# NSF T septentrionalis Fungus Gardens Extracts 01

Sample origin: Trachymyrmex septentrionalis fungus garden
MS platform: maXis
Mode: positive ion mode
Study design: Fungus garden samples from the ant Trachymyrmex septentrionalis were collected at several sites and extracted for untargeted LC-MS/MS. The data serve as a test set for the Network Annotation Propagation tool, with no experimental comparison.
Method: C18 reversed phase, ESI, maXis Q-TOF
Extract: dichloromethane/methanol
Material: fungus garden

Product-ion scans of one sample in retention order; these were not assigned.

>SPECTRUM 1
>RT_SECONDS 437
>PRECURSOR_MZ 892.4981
467.3106 -> 9999
468.3157 -> 3698
448.1750 -> 2005
449.1785 -> 543
450.1780 -> 324
469.3209 -> 323
707.6771 -> 240
331.1631 -> 239
404.1829 -> 234
197.1105 -> 202
END

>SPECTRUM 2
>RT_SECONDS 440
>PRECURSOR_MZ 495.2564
366.1433 -> 9999
201.0932 -> 8656
383.1291 -> 4299
291.1022 -> 2644
333.1434 -> 2406
257.1072 -> 1913
246.9899 -> 1755
367.1503 -> 1755
360.2397 -> 1617
419.1292 -> 1538
324.3365 -> 1460
331.1541 -> 1460
184.0747 -> 1440
318.1488 -> 1400
371.7996 -> 1400
382.1125 -> 1322
276.1556 -> 1282
421.2053 -> 1223
476.1649 -> 1223
495.2634 -> 1223
394.2583 -> 1144
213.1223 -> 1084
310.1770 -> 1025
441.8103 -> 1006
343.0086 -> 887
175.1060 -> 789
358.1687 -> 789
334.1518 -> 730
455.2784 -> 730
395.2922 -> 552
END

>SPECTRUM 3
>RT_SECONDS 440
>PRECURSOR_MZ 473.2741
311.1660 -> 9999
312.1725 -> 1387
350.2031 -> 1261
375.1316 -> 1097
393.2162 -> 1097
358.1747 -> 996
215.1387 -> 958
297.1901 -> 946
189.1136 -> 895
203.1385 -> 845
435.0644 -> 807
453.2563 -> 807
217.1575 -> 769
431.1809 -> 757
357.0983 -> 744
431.2294 -> 719
327.1010 -> 693
315.1938 -> 681
418.9247 -> 668
324.8696 -> 643
327.8558 -> 630
347.9574 -> 517
189.2345 -> 492
218.0558 -> 378
189.1903 -> 353
END

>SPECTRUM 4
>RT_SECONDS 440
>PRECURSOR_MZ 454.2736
239.1428 -> 9999
240.1454 -> 2290
281.1517 -> 1611
238.1036 -> 773
298.1325 -> 679
395.1485 -> 667
359.2037 -> 638
197.9422 -> 525
314.0721 -> 514
209.1580 -> 508
241.1456 -> 496
329.1458 -> 472
281.1925 -> 466
213.1236 -> 443
416.2247 -> 437
263.0563 -> 425
411.1147 -> 425
326.9976 -> 419
185.0983 -> 413
268.1378 -> 413
344.0869 -> 407
394.2130 -> 401
211.1337 -> 378
358.1757 -> 378
317.1873 -> 354
439.3676 -> 342
367.2901 -> 337
351.2104 -> 325
172.0590 -> 319
353.2368 -> 301
323.1935 -> 295
398.9364 -> 295
383.2454 -> 283
393.2052 -> 283
200.8175 -> 277
339.0610 -> 272
END

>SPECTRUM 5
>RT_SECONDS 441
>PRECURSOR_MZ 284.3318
284.3330 -> 9999
241.1931 -> 5551
178.9988 -> 1005
168.8642 -> 953
241.2255 -> 915
199.1456 -> 876
231.1407 -> 850
236.9863 -> 837
191.1796 -> 696
241.8934 -> 683
214.1469 -> 619
END

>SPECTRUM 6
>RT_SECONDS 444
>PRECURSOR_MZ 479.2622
350.1523 -> 9999
479.2652 -> 6293
189.0545 -> 5317
318.1594 -> 4108
367.1348 -> 4045
317.1533 -> 2900
205.0305 -> 2868
301.1583 -> 2225
206.0356 -> 1935
368.1405 -> 1750
351.1554 -> 1340
371.2153 -> 1125
477.3252 -> 1106
366.1414 -> 1087
183.0813 -> 948
190.0555 -> 936
185.0963 -> 929
319.1678 -> 828
353.2073 -> 815
372.2322 -> 752
168.0011 -> 746
320.1559 -> 670
371.1856 -> 651
465.3011 -> 651
298.1708 -> 638
423.2174 -> 638
205.0000 -> 601
215.1012 -> 562
238.0988 -> 562
229.1233 -> 543
476.1456 -> 537
327.2653 -> 518
277.1601 -> 512
325.2140 -> 512
263.1950 -> 506
257.1926 -> 480
END

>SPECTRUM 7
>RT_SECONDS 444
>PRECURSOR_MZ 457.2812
295.1725 -> 9999
277.1613 -> 9735
296.1727 -> 1935
239.1422 -> 1250
278.1650 -> 1102
179.0540 -> 1028
297.1700 -> 667
279.1573 -> 611
240.1441 -> 547
175.1443 -> 506
215.1382 -> 460
180.0601 -> 353
203.1431 -> 307
229.1562 -> 276
326.2395 -> 268
230.1609 -> 266
396.2409 -> 258
417.1473 -> 248
189.1237 -> 245
199.1135 -> 245
183.0482 -> 238
438.3001 -> 238
166.0374 -> 233
428.1954 -> 233
205.1230 -> 220
244.1784 -> 212
382.2328 -> 212
249.1215 -> 210
313.1022 -> 204
332.1633 -> 204
END

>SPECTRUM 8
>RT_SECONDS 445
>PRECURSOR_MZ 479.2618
350.1524 -> 9999
189.0510 -> 7319
367.1369 -> 5864
479.2648 -> 5595
318.1597 -> 4006
317.1547 -> 2964
205.0291 -> 2268
351.1516 -> 2044
319.1707 -> 1367
184.0876 -> 1009
206.0371 -> 965
368.1423 -> 950
301.1577 -> 947
371.2175 -> 897
255.0110 -> 888
366.1280 -> 770
183.0782 -> 597
352.1462 -> 576
238.0242 -> 507
353.2093 -> 495
336.1593 -> 418
190.0545 -> 408
188.0237 -> 402
185.0989 -> 359
320.1723 -> 359
294.1425 -> 350
174.0957 -> 322
303.1923 -> 309
369.1346 -> 309
322.1786 -> 306
366.2381 -> 306
256.0393 -> 303
372.2180 -> 297
350.2336 -> 291
363.2624 -> 285
261.0869 -> 251
END

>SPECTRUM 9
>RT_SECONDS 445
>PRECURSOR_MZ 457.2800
277.1613 -> 9999
295.1724 -> 9311
296.1744 -> 2357
179.0544 -> 1203
278.1651 -> 1163
297.1723 -> 575
165.0399 -> 429
217.1681 -> 350
183.0473 -> 323
180.0528 -> 315
279.1625 -> 257
203.1437 -> 221
END

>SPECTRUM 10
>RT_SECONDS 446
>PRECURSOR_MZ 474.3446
295.1718 -> 9999
277.1612 -> 4863
296.1768 -> 1595
229.1646 -> 798
297.1769 -> 792
472.3274 -> 668
279.1547 -> 609
266.1391 -> 561
424.2799 -> 518
425.2996 -> 501
179.0545 -> 496
434.1899 -> 496
357.2922 -> 485
337.1586 -> 464
360.9651 -> 458
325.2182 -> 447
187.1124 -> 437
395.1982 -> 431
232.1333 -> 420
257.0158 -> 415
277.9181 -> 415
337.0736 -> 410
360.8154 -> 410
203.1510 -> 399
392.1686 -> 399
402.9606 -> 383
258.2339 -> 372
330.9538 -> 372
199.1463 -> 366
443.3212 -> 361
413.1770 -> 356
292.9183 -> 345
255.2065 -> 334
278.1650 -> 329
375.1449 -> 329
417.1364 -> 329
END

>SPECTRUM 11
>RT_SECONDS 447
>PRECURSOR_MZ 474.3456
295.1732 -> 9999
277.1615 -> 9936
179.0546 -> 1334
296.2567 -> 1192
311.1662 -> 1103
276.1742 -> 970
217.1604 -> 898
183.0476 -> 828
238.1128 -> 818
297.1659 -> 774
360.8602 -> 729
371.2590 -> 685
268.1986 -> 649
356.1705 -> 649
378.2010 -> 641
278.1654 -> 623
295.2197 -> 605
315.2389 -> 587
471.3158 -> 578
376.1606 -> 551
293.1931 -> 507
399.3136 -> 471
285.2190 -> 427
356.0201 -> 418
295.6759 -> 302
425.3191 -> 240
297.9541 -> 231
END

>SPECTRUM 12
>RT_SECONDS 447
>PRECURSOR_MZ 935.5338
479.2575 -> 9999
480.2589 -> 2181
481.2646 -> 1557
283.2608 -> 1535
492.7979 -> 812
595.3187 -> 754
482.2582 -> 710
712.4192 -> 703
491.2444 -> 696
466.3486 -> 688
918.4802 -> 688
177.1221 -> 659
295.1718 -> 659
478.7922 -> 609
403.2644 -> 601
808.9731 -> 594
922.5329 -> 580
816.4540 -> 572
621.1637 -> 565
346.2190 -> 536
878.4869 -> 536
331.2247 -> 514
351.1667 -> 514
507.1110 -> 507
585.6063 -> 500
874.9166 -> 500
879.4268 -> 500
933.7291 -> 500
551.1964 -> 493
373.2236 -> 485
507.3282 -> 485
668.4111 -> 464
350.1460 -> 428
906.2537 -> 428
565.3407 -> 420
599.1575 -> 420
END

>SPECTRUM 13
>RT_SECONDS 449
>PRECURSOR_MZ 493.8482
331.2071 -> 9999
447.2852 -> 8246
339.2079 -> 7834
202.1122 -> 7429
240.1375 -> 6840
416.1270 -> 6840
389.2522 -> 6723
297.0310 -> 5732
239.1436 -> 5323
327.2741 -> 5088
368.0798 -> 4797
273.1617 -> 4738
313.2776 -> 4679
313.1992 -> 4561
393.2732 -> 4561
488.3189 -> 4502
211.1541 -> 4444
429.2980 -> 4444
443.7838 -> 4270
390.2499 -> 4211
314.1866 -> 4153
322.1638 -> 4094
394.6981 -> 4035
198.9722 -> 3976
329.2808 -> 3862
430.2808 -> 3744
371.2484 -> 3567
413.3208 -> 3450
339.1826 -> 3391
276.1532 -> 3334
462.1956 -> 3275
487.3109 -> 3275
471.1818 -> 3159
281.1704 -> 3041
474.1601 -> 2866
END

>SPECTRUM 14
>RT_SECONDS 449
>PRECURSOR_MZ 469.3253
469.3289 -> 9999
341.2144 -> 1891
301.2155 -> 1824
215.0102 -> 1584
466.2950 -> 1518
192.0955 -> 1411
243.0908 -> 1265
305.0587 -> 1185
335.1012 -> 1172
211.1483 -> 1145
369.0983 -> 1131
195.1114 -> 1039
395.1673 -> 972
304.9796 -> 959
305.2155 -> 945
444.3173 -> 945
449.1683 -> 945
426.3285 -> 826
343.2126 -> 799
243.0128 -> 759
467.3097 -> 679
414.2172 -> 666
465.0596 -> 639
227.1399 -> 506
378.2007 -> 506
END

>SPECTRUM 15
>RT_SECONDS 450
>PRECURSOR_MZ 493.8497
389.2487 -> 9999
447.2868 -> 2430
331.2049 -> 1719
414.1854 -> 1626
395.2941 -> 1485
424.6935 -> 1409
349.1620 -> 1300
487.3078 -> 1285
437.2456 -> 1223
317.1387 -> 1207
323.1994 -> 1146
341.2208 -> 1130
388.2389 -> 1114
464.2991 -> 1099
282.9788 -> 1068
448.3051 -> 1022
239.1428 -> 959
237.9421 -> 913
273.1632 -> 898
414.3118 -> 898
477.2563 -> 882
240.0439 -> 867
476.1905 -> 836
488.3309 -> 820
381.1748 -> 805
445.2687 -> 805
441.2112 -> 789
240.1402 -> 774
332.2141 -> 743
363.1696 -> 681
415.3228 -> 681
288.1425 -> 604
429.2686 -> 588
END

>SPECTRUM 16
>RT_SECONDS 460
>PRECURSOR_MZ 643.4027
359.1894 -> 9999
377.1998 -> 7006
341.1788 -> 4467
360.1894 -> 3723
378.2026 -> 1074
342.1849 -> 961
643.4003 -> 572
361.1886 -> 478
343.2567 -> 474
615.3890 -> 443
641.3729 -> 390
335.2979 -> 380
315.2302 -> 333
438.2379 -> 323
331.1786 -> 314
545.4569 -> 305
297.2778 -> 302
583.1910 -> 295
283.2592 -> 283
337.2102 -> 273
573.3555 -> 270
307.1081 -> 261
317.0948 -> 261
382.1939 -> 261
420.2384 -> 258
268.9820 -> 254
321.1786 -> 248
337.1754 -> 248
343.2097 -> 239
360.9746 -> 239
355.1571 -> 233
174.0513 -> 229
311.1122 -> 226
369.7595 -> 223
616.4023 -> 220
236.2044 -> 217
END

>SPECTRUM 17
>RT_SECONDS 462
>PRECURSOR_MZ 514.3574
447.2921 -> 9999
389.2493 -> 8656
511.3176 -> 6991
511.2043 -> 6747
512.3079 -> 4460
353.2061 -> 4292
331.2122 -> 4196
390.2650 -> 3591
448.3099 -> 3044
371.2404 -> 2873
505.3325 -> 2817
372.2363 -> 2741
313.2045 -> 2344
371.2178 -> 2023
215.1737 -> 1947
487.3238 -> 1909
511.2414 -> 1891
233.1083 -> 1588
387.2446 -> 1568
435.2858 -> 1568
417.1558 -> 1474
446.2603 -> 1474
364.1978 -> 1417
337.2648 -> 1399
329.1726 -> 1361
341.1717 -> 1323
507.3529 -> 1323
478.1012 -> 1285
317.2006 -> 1267
412.2104 -> 1267
425.3013 -> 1267
454.3370 -> 1267
511.4094 -> 1267
117.9041 -> 1191
255.1534 -> 1191
336.1923 -> 1153
END

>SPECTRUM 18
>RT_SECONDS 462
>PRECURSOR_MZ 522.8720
389.2481 -> 9999
313.1954 -> 8610
447.2830 -> 6177
505.3343 -> 5675
331.2029 -> 5635
371.2330 -> 5097
445.2744 -> 5058
233.1708 -> 4556
335.0710 -> 3669
299.0413 -> 3320
221.0747 -> 3243
313.2744 -> 3204
351.1830 -> 3128
432.2278 -> 3049
493.3183 -> 3049
389.2848 -> 3012
487.3225 -> 2857
449.2893 -> 2586
479.2393 -> 2510
390.2525 -> 2394
416.9987 -> 2394
339.1444 -> 2355
386.1578 -> 2239
END

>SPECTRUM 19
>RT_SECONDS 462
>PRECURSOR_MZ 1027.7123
1027.7086 -> 9999
386.7311 -> 348
640.3348 -> 338
241.1398 -> 334
548.4058 -> 331
1024.5939 -> 327
965.4536 -> 303
973.5637 -> 279
997.0472 -> 276
238.1381 -> 265
682.3048 -> 258
422.2161 -> 255
290.2122 -> 252
947.4341 -> 252
1006.4094 -> 252
497.2666 -> 238
751.4515 -> 238
844.3481 -> 238
467.3576 -> 231
504.3421 -> 231
393.2388 -> 227
605.0450 -> 227
467.0947 -> 224
539.3030 -> 224
412.8689 -> 221
551.0165 -> 197
479.2675 -> 193
511.6601 -> 193
198.8588 -> 189
724.3439 -> 189
788.3984 -> 189
700.3839 -> 186
901.4225 -> 186
642.1491 -> 183
806.5800 -> 183
475.0759 -> 172
END

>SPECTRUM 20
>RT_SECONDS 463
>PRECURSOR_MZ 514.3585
389.2474 -> 9999
505.3290 -> 5473
511.3101 -> 3654
313.1984 -> 3108
447.2979 -> 3042
331.2094 -> 2990
511.2051 -> 2431
233.1744 -> 2367
353.2055 -> 2314
325.2144 -> 2132
291.1911 -> 1833
390.2541 -> 1808
512.3179 -> 1794
371.2396 -> 1612
429.2819 -> 1521
487.3470 -> 1378
388.2346 -> 1300
252.0367 -> 1183
363.1689 -> 1157
354.2097 -> 1105
252.1259 -> 1079
504.8681 -> 1040
387.2486 -> 1027
449.2930 -> 1027
333.1539 -> 1014
194.1507 -> 1001
260.9975 -> 1001
253.1764 -> 975
309.2314 -> 962
368.8248 -> 962
392.6611 -> 962
350.1571 -> 949
480.2437 -> 949
332.2106 -> 936
512.2353 -> 910
294.1615 -> 897
END

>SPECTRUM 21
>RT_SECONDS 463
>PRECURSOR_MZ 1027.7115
1027.7146 -> 9999
678.3641 -> 298
574.0325 -> 260
614.1588 -> 242
291.2177 -> 237
481.2879 -> 226
401.1618 -> 210
507.2772 -> 208
222.0023 -> 203
572.3644 -> 194
780.5621 -> 194
414.1584 -> 192
337.2076 -> 188
799.1202 -> 172
198.8561 -> 165
492.3254 -> 163
569.2828 -> 163
593.3582 -> 163
349.2546 -> 161
470.2506 -> 151
575.4864 -> 151
776.5039 -> 151
603.5540 -> 149
434.1685 -> 147
554.1342 -> 147
668.1894 -> 147
800.2850 -> 147
378.0909 -> 145
515.0626 -> 145
899.5372 -> 145
315.1651 -> 142
756.5876 -> 140
487.2252 -> 138
695.2186 -> 138
1025.0908 -> 138
876.5241 -> 133
END

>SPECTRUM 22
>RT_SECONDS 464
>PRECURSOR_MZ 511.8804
447.2944 -> 9999
505.3387 -> 8539
331.2021 -> 6797
389.2491 -> 6155
372.2231 -> 5942
387.2308 -> 5549
313.1999 -> 5157
325.2109 -> 4482
390.2544 -> 4232
210.1531 -> 4126
255.1530 -> 4055
509.2729 -> 3877
183.0635 -> 3770
189.1610 -> 3770
353.2189 -> 3629
188.1145 -> 3452
354.2007 -> 3308
504.3227 -> 3096
369.3307 -> 2987
348.2552 -> 2953
487.3175 -> 2881
337.2187 -> 2809
270.0989 -> 2740
326.2210 -> 2703
448.2929 -> 2668
345.1822 -> 2631
237.2183 -> 2525
308.1811 -> 2525
452.3174 -> 2491
389.0638 -> 2454
400.2893 -> 2454
312.1481 -> 2419
399.1407 -> 2419
334.1355 -> 2348
351.2536 -> 2348
227.1764 -> 2241
END

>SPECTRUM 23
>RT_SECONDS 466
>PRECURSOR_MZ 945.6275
643.3987 -> 9999
661.4118 -> 7221
359.1887 -> 6210
377.1992 -> 5356
644.4078 -> 4467
662.4170 -> 2793
341.1782 -> 2204
679.4200 -> 1998
360.1937 -> 1695
378.1983 -> 972
342.1835 -> 871
680.4299 -> 779
645.4028 -> 774
663.4235 -> 680
641.3694 -> 386
664.4572 -> 364
395.2144 -> 272
599.4185 -> 270
500.2885 -> 265
609.3095 -> 252
681.4265 -> 250
794.4772 -> 250
617.4225 -> 241
419.2395 -> 237
361.2000 -> 224
856.4186 -> 217
379.1996 -> 215
479.2658 -> 204
643.3371 -> 202
907.1679 -> 202
END

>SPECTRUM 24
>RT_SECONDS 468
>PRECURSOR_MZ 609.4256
307.2026 -> 9999
325.2130 -> 1311
308.2079 -> 1158
309.2171 -> 434
309.2423 -> 380
305.1891 -> 283
303.2476 -> 270
494.3122 -> 268
327.2229 -> 261
309.1645 -> 250
373.8636 -> 207
306.2554 -> 202
343.2354 -> 202
END

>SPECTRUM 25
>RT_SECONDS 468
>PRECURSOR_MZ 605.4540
303.2291 -> 9999
285.2199 -> 7944
307.2016 -> 6093
257.2288 -> 5122
244.1828 -> 3303
286.2256 -> 2668
304.2371 -> 2142
243.1736 -> 1975
298.2788 -> 1283
273.1061 -> 1261
201.1586 -> 1116
318.1628 -> 1116
325.1188 -> 1083
221.1555 -> 1071
305.2508 -> 1071
248.9018 -> 1060
201.0874 -> 1049
343.2224 -> 1016
351.2993 -> 993
260.2383 -> 982
285.2669 -> 982
570.2433 -> 982
219.2138 -> 926
306.2592 -> 926
538.3181 -> 893
344.9445 -> 882
426.3588 -> 859
276.2407 -> 848
549.3182 -> 826
317.1854 -> 781
560.3685 -> 781
214.1623 -> 770
468.3478 -> 770
469.3927 -> 770
481.0646 -> 770
318.9183 -> 759
END

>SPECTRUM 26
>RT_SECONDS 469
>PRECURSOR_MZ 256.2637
256.2613 -> 9999
201.1736 -> 1147
197.1190 -> 835
END

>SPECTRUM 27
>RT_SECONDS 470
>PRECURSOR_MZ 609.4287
307.2031 -> 9999
308.2047 -> 2064
305.2455 -> 1074
259.2407 -> 643
325.2142 -> 403
306.2502 -> 401
260.2434 -> 327
311.2981 -> 294
187.1443 -> 276
303.2346 -> 257
201.1659 -> 237
258.2223 -> 224
END

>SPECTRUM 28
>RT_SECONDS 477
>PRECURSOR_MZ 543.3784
389.2550 -> 9999
505.3323 -> 5854
503.3193 -> 5078
331.2028 -> 3308
447.2882 -> 2420
273.1648 -> 2389
371.2376 -> 2279
233.1746 -> 2073
506.3275 -> 1993
390.2829 -> 1898
283.2689 -> 1756
325.6515 -> 1566
224.1520 -> 1518
309.2180 -> 1345
333.2153 -> 1313
291.2311 -> 1234
193.1507 -> 1202
311.2908 -> 1171
531.2084 -> 1108
249.0437 -> 1076
367.2671 -> 1076
445.2788 -> 1076
303.1352 -> 1060
313.1968 -> 1060
251.1845 -> 965
294.9964 -> 949
254.2785 -> 934
387.2300 -> 934
541.2935 -> 918
448.2946 -> 886
478.3230 -> 870
END

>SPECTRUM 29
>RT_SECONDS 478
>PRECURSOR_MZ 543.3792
389.2503 -> 9999
447.2926 -> 8002
505.3329 -> 7533
390.2498 -> 4023
331.2129 -> 3921
506.3293 -> 3803
503.3212 -> 3586
487.3253 -> 3293
311.2952 -> 2915
448.2970 -> 2812
233.1828 -> 2289
256.1589 -> 2012
313.2003 -> 1953
425.3030 -> 1852
378.3062 -> 1575
446.2711 -> 1457
368.2756 -> 1413
233.2110 -> 1327
437.2793 -> 1297
310.2318 -> 1283
378.1163 -> 1254
505.2371 -> 1195
245.1630 -> 1166
371.2411 -> 1152
271.1501 -> 1122
283.2641 -> 1122
332.2052 -> 1122
483.3691 -> 1122
255.1594 -> 1064
256.1264 -> 1050
445.2724 -> 1035
541.3118 -> 1035
273.1590 -> 1020
498.3185 -> 1020
215.1602 -> 1006
480.3323 -> 1006
END

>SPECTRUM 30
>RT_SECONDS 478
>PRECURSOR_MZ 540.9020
447.2885 -> 9999
505.3314 -> 7353
331.2109 -> 6367
389.2560 -> 6171
448.3026 -> 3359
481.2894 -> 2203
233.1652 -> 2005
487.3093 -> 1505
363.1944 -> 1413
407.3052 -> 1291
297.1469 -> 1231
273.1549 -> 1200
386.4722 -> 1200
505.1781 -> 1185
332.2227 -> 1170
445.2756 -> 1094
506.3290 -> 1094
371.2427 -> 1064
538.3896 -> 1048
291.2337 -> 1033
273.2018 -> 1018
226.1552 -> 987
471.9774 -> 973
351.2553 -> 958
458.1404 -> 942
388.2437 -> 927
291.2134 -> 912
507.3355 -> 866
485.0658 -> 821
END

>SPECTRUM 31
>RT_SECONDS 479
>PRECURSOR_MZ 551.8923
389.2518 -> 9999
505.3343 -> 9423
447.2891 -> 5278
371.2415 -> 4453
448.2911 -> 3159
331.2076 -> 2693
503.3280 -> 2478
255.1550 -> 2280
313.1959 -> 2118
340.3248 -> 1993
390.2619 -> 1849
355.0851 -> 1777
372.1745 -> 1687
545.3676 -> 1670
212.0154 -> 1598
243.1418 -> 1526
430.2854 -> 1507
497.3270 -> 1490
435.2452 -> 1454
233.0560 -> 1437
252.1817 -> 1382
441.4945 -> 1382
249.1463 -> 1328
549.3467 -> 1311
184.0749 -> 1274
475.2705 -> 1274
499.1332 -> 1257
233.1709 -> 1239
283.2593 -> 1239
373.2331 -> 1203
546.3575 -> 1203
END

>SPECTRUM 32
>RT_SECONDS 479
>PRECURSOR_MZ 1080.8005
233.1778 -> 9999
708.4043 -> 8657
482.2963 -> 7986
344.1439 -> 7609
707.3901 -> 7311
653.6068 -> 7164
439.2666 -> 6790
1063.9912 -> 6715
711.4381 -> 6564
193.1415 -> 6493
1077.2749 -> 6342
987.6187 -> 6266
356.1697 -> 6191
295.1876 -> 6119
618.3892 -> 5893
1049.6409 -> 5893
1010.3320 -> 5671
340.1992 -> 5520
415.2177 -> 5520
175.1308 -> 5444
801.4755 -> 5444
601.2401 -> 5373
1078.5380 -> 5373
181.1577 -> 5222
389.0811 -> 5222
832.5062 -> 5147
369.2702 -> 5000
783.5819 -> 5000
348.2604 -> 4924
1024.5381 -> 4924
558.1349 -> 4702
837.8095 -> 4551
571.3629 -> 4328
918.4572 -> 4328
639.4880 -> 4178
659.3756 -> 4178
END

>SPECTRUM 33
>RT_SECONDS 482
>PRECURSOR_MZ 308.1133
308.1131 -> 9999
167.9920 -> 7421
260.2443 -> 1482
276.8714 -> 1308
219.8705 -> 1121
168.9956 -> 1095
195.0776 -> 1055
208.2018 -> 1028
251.1956 -> 1001
209.1854 -> 868
220.0594 -> 814
169.9889 -> 734
260.1173 -> 574
293.1934 -> 414
225.1636 -> 347
END

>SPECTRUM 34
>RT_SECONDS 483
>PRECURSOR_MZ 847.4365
847.4348 -> 9999
807.9935 -> 644
481.2922 -> 242
482.2892 -> 237
589.5389 -> 203
449.6876 -> 165
340.1848 -> 162
608.8923 -> 159
462.2182 -> 128
670.0150 -> 126
259.0553 -> 122
648.0273 -> 115
329.2234 -> 114
363.2919 -> 111
602.1342 -> 111
809.0129 -> 111
363.9463 -> 108
458.2848 -> 108
792.5359 -> 106
421.2652 -> 105
418.0298 -> 103
404.2528 -> 98
265.1796 -> 95
805.2081 -> 95
480.9795 -> 92
525.4148 -> 92
788.5287 -> 92
633.5811 -> 90
480.1641 -> 84
492.9630 -> 84
393.2567 -> 83
350.9007 -> 81
391.3024 -> 81
608.0774 -> 81
483.2921 -> 78
576.5116 -> 78
END

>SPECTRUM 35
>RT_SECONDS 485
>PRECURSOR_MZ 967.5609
967.5536 -> 9999
481.2883 -> 721
482.2918 -> 715
371.3322 -> 573
539.3880 -> 537
644.0740 -> 526
707.3700 -> 520
214.1532 -> 496
574.5197 -> 496
924.0638 -> 472
458.3131 -> 455
532.3660 -> 455
428.1779 -> 443
517.3182 -> 431
581.3967 -> 431
766.8455 -> 419
354.2627 -> 402
489.2639 -> 396
510.1534 -> 396
601.1082 -> 396
796.4623 -> 390
390.1453 -> 384
510.2845 -> 384
489.1472 -> 378
557.3573 -> 360
493.2321 -> 354
900.5274 -> 354
911.1909 -> 354
778.3708 -> 348
452.3246 -> 343
528.3148 -> 343
747.4979 -> 343
782.5641 -> 337
184.0721 -> 325
475.1612 -> 319
481.8666 -> 319
END

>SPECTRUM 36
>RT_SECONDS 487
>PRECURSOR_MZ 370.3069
370.3094 -> 9999
294.2805 -> 745
173.1355 -> 628
282.2793 -> 584
243.2173 -> 567
270.1776 -> 550
185.1395 -> 534
184.1758 -> 495
283.2759 -> 495
239.1763 -> 478
223.1470 -> 467
286.1799 -> 461
368.1982 -> 456
265.2472 -> 417
300.2285 -> 389
315.2837 -> 367
316.2083 -> 367
324.3165 -> 328
368.3356 -> 328
339.0920 -> 322
243.0002 -> 306
337.2090 -> 289
230.9328 -> 278
266.2906 -> 267
312.2951 -> 267
311.2042 -> 211
353.1851 -> 156
END

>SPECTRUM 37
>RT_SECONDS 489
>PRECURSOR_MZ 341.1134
259.0361 -> 9999
241.1960 -> 3474
226.0584 -> 2098
260.0378 -> 1659
261.0290 -> 857
337.2077 -> 701
242.1976 -> 646
320.0418 -> 586
175.1335 -> 554
299.2805 -> 454
174.1263 -> 399
223.1134 -> 399
208.0921 -> 362
199.0505 -> 348
228.0619 -> 334
265.0816 -> 334
225.1224 -> 325
257.2780 -> 316
183.0527 -> 302
319.1918 -> 298
191.0015 -> 275
263.2368 -> 270
245.0436 -> 247
299.1861 -> 225
END

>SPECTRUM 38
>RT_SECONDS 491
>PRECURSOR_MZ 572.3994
447.2932 -> 9999
369.3544 -> 8642
389.2460 -> 7768
505.3347 -> 7392
563.3773 -> 5917
368.3516 -> 5405
448.2915 -> 5317
266.1395 -> 4340
313.1969 -> 3567
506.3340 -> 2778
488.3087 -> 2761
255.1648 -> 2727
331.2123 -> 2607
569.4651 -> 2264
390.2641 -> 2109
272.1951 -> 1887
561.3535 -> 1817
283.2856 -> 1783
395.3706 -> 1749
516.2883 -> 1664
484.4170 -> 1647
406.9358 -> 1629
407.3087 -> 1544
260.1433 -> 1510
563.4194 -> 1474
312.2910 -> 1423
531.3323 -> 1355
487.3474 -> 1338
313.2951 -> 1321
233.1699 -> 1286
369.4276 -> 1286
452.3061 -> 1286
529.3311 -> 1286
371.2651 -> 1218
251.1398 -> 1200
439.2635 -> 1183
END

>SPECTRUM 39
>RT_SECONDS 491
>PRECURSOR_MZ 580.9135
447.2911 -> 9999
505.3280 -> 4931
233.1700 -> 3667
389.2560 -> 3349
563.3858 -> 2678
449.2962 -> 2070
448.3014 -> 1948
387.2230 -> 1750
339.2401 -> 1522
441.2206 -> 1522
506.3408 -> 1506
347.0332 -> 1476
242.2005 -> 1461
491.0330 -> 1446
279.2427 -> 1416
255.2122 -> 1400
499.2304 -> 1385
465.2813 -> 1355
235.1758 -> 1339
291.1922 -> 1339
320.0334 -> 1324
231.0600 -> 1294
286.1484 -> 1248
338.1995 -> 1233
319.1962 -> 1202
332.2129 -> 1187
450.2956 -> 1157
459.2108 -> 1126
211.0934 -> 1096
273.2172 -> 1096
334.1702 -> 1081
313.1967 -> 1066
295.1918 -> 1050
278.0499 -> 1035
503.3276 -> 1035
390.2532 -> 1005
END

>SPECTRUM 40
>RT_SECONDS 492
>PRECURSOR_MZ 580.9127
389.2498 -> 9999
447.2930 -> 8539
390.2556 -> 5663
313.2045 -> 5200
505.3299 -> 4724
331.2054 -> 3352
234.1753 -> 3010
563.3723 -> 2937
487.3248 -> 2756
503.3084 -> 2175
545.3606 -> 2131
499.2278 -> 1997
446.2851 -> 1982
215.1630 -> 1654
277.2182 -> 1505
489.2842 -> 1476
467.3093 -> 1460
171.1000 -> 1445
367.2761 -> 1445
372.2397 -> 1416
371.2397 -> 1401
282.1760 -> 1341
233.1767 -> 1296
240.1413 -> 1282
279.2124 -> 1267
507.3345 -> 1252
291.6781 -> 1237
231.1614 -> 1207
412.2779 -> 1207
438.2878 -> 1207
546.5697 -> 1192
221.2289 -> 1163
463.2753 -> 1163
316.1988 -> 1147
506.3225 -> 1147
353.2510 -> 1117
END
